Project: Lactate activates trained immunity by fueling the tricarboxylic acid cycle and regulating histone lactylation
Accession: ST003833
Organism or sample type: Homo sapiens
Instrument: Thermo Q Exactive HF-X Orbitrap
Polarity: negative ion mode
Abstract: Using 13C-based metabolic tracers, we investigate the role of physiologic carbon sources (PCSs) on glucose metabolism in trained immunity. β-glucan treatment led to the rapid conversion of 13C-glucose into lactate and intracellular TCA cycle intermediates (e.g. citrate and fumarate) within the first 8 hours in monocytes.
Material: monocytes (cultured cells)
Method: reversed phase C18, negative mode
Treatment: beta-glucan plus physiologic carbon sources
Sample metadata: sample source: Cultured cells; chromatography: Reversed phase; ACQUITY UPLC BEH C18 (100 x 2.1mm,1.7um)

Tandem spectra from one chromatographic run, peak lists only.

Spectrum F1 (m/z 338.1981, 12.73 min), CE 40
303.8063,29|303.7903,31|247.8959,21|235.1219,100|221.1555,90|208.9773,40|181.9740,20|174.8074,20|112.9394,19|77.9907,19

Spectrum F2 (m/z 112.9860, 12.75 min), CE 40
112.9863,4|68.9959,100

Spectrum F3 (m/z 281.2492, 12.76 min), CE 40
281.2492,100|162.0247,1|96.0209,1|70.3130,1

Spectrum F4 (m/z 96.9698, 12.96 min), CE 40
79.9576,12|78.9592,100

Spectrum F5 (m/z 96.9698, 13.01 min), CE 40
79.9576,13|78.9592,100

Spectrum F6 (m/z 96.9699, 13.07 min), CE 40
79.9576,20|78.9592,100

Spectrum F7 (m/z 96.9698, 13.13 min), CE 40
79.9575,12|78.9592,100

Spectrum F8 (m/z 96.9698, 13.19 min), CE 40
79.9576,8|78.9592,100

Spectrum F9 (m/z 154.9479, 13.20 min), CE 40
154.9479,100|122.9073,16|111.0201,2|78.9591,5|51.9330,2

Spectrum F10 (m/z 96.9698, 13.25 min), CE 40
96.9698,15|79.9576,7|78.9592,100

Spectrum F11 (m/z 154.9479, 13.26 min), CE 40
154.9479,100|138.1615,1|137.9552,2|124.9411,2|122.9072,13|111.0303,1|111.0201,3|101.9662,2|91.0168,1|78.9592,4|52.0391,2

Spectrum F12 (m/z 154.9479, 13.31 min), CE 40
154.9479,100|122.9073,7|111.0201,2|78.9592,3|59.9284,1

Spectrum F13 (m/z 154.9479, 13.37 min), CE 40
154.9479,100|150.8761,2|126.8669,2|122.9072,4|111.0203,2|84.9527,1|78.9590,2

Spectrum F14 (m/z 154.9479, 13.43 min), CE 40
154.9479,100|146.1179,1|122.9075,4|111.0203,1|78.9591,1|77.0354,1

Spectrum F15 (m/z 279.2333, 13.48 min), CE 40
279.2334,100|271.1282,3|232.9249,12|222.0543,2|214.9144,6|157.8498,3|122.9071,3|119.0401,2|59.0183,2

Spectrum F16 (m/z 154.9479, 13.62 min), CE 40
154.9479,100|122.9071,2|111.0205,2|106.9659,1|62.0747,1|61.0906,1|54.9811,1|52.9592,1

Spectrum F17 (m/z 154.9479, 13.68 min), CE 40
154.9479,100|111.0206,3|85.8417,1|62.9522,1|58.6200,1|57.1992,1|53.2934,1

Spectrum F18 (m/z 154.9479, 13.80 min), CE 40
154.9479,100|143.1670,1|133.1355,1|122.9759,2|111.0204,2|89.0429,1|78.9591,2|76.0808,2|72.0215,1|60.0543,1

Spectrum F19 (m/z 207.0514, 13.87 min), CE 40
180.9666,100|154.9481,39|136.9906,31|108.0819,31|82.8808,32|80.9162,33|78.9591,47

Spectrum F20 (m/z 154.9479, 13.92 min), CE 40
154.9479,100|111.0204,3|87.9265,1|62.0259,1

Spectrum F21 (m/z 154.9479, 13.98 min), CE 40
154.9479,100|147.1577,1|146.0954,2|143.8332,1|134.0524,2|111.0205,3|103.1160,1|85.8660,1|57.9851,2

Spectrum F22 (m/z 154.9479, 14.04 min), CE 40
154.9480,100|111.0203,3|73.1077,1|67.0603,1

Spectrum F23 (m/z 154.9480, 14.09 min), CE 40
154.9479,100|132.0914,1|111.0205,1|78.9593,1

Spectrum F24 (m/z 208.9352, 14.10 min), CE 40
207.1335,39|184.1049,37|180.9667,100|154.9483,53|146.9764,37|141.9103,35|108.1109,36|97.0664,31|83.9162,36

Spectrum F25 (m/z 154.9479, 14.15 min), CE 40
154.9479,100|129.0573,1|111.0203,2|74.9138,2

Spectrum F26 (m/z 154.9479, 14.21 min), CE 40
154.9479,100|134.9629,2|111.0201,3|66.0462,1|59.9398,1

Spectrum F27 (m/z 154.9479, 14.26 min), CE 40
154.9479,100|111.0202,2|54.9710,1|53.0559,1

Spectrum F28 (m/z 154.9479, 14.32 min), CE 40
154.9479,100|130.0311,2|114.6441,2|110.3075,1|86.0215,2|81.6498,2|75.8185,1|64.5066,2|57.5727,1

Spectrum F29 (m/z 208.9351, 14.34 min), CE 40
178.8423,62|149.2604,67|112.8469,62|107.4836,56|78.9593,100|54.1392,56

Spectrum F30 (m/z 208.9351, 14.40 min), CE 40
180.9666,100|157.6464,32|117.6180,30|77.1073,28|57.7291,33|57.7021,27|57.5821,24|51.9905,25|51.0975,25

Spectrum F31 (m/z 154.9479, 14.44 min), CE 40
154.9479,100|111.0205,4|94.9889,2|78.9588,2

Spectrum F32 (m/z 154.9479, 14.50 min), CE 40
154.9479,100|113.7648,2|111.1201,2|111.0204,3|110.7895,2|101.2209,2|87.4018,2|79.3691,2|64.1706,2|56.1397,2|51.6555,2

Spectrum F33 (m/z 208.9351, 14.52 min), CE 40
189.4592,43|180.9667,100|172.9585,56|153.3070,44|148.4157,37|139.4653,50|131.7254,43|131.0184,41|75.4016,40|75.2723,36|73.7802,35|72.2228,35|71.1463,45|63.4260,37|60.3976,37|54.1125,42|52.4972,41|50.4636,40

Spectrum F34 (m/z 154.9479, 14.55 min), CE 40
154.9479,100|111.0307,2|93.0459,2|89.8712,2|78.9591,2

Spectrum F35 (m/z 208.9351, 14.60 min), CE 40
180.9660,100|178.9830,68|164.8531,59|151.0695,62|118.0915,60|115.0479,56|78.9592,70|65.0231,55|55.0577,54

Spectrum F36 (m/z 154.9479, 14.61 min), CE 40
154.9479,100|151.7778,2|137.4298,2|131.9157,2|119.3789,2|90.9154,2|89.1644,2|81.8043,2|80.5167,2|65.4003,2

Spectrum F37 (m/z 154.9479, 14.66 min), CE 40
154.9479,100|120.8589,2|111.0202,3|103.6893,2|98.6178,2|81.5023,2|72.2929,2|54.8474,2

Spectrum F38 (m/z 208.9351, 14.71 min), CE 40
180.9668,78|163.0798,89|154.9475,100|115.1077,71|84.0768,59|67.9268,64

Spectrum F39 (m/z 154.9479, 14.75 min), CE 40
154.9479,100|135.0836,2|111.0205,2|104.8787,2

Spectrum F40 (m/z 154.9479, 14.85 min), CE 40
154.9479,100|128.7627,2|124.7567,2|122.9073,2|111.0203,2|65.5931,2

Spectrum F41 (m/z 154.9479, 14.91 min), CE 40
154.9479,100|139.9116,2|131.5062,2|111.0203,3|110.5417,2|99.4471,2|95.4463,2|95.3333,2|66.2759,2|60.2436,2|51.2430,2

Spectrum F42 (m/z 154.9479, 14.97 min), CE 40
154.9479,100|119.8485,2|118.9605,2|111.0202,4|96.0289,2|65.0772,2

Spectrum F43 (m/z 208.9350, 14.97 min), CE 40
180.9669,75|123.8975,62|78.9592,100
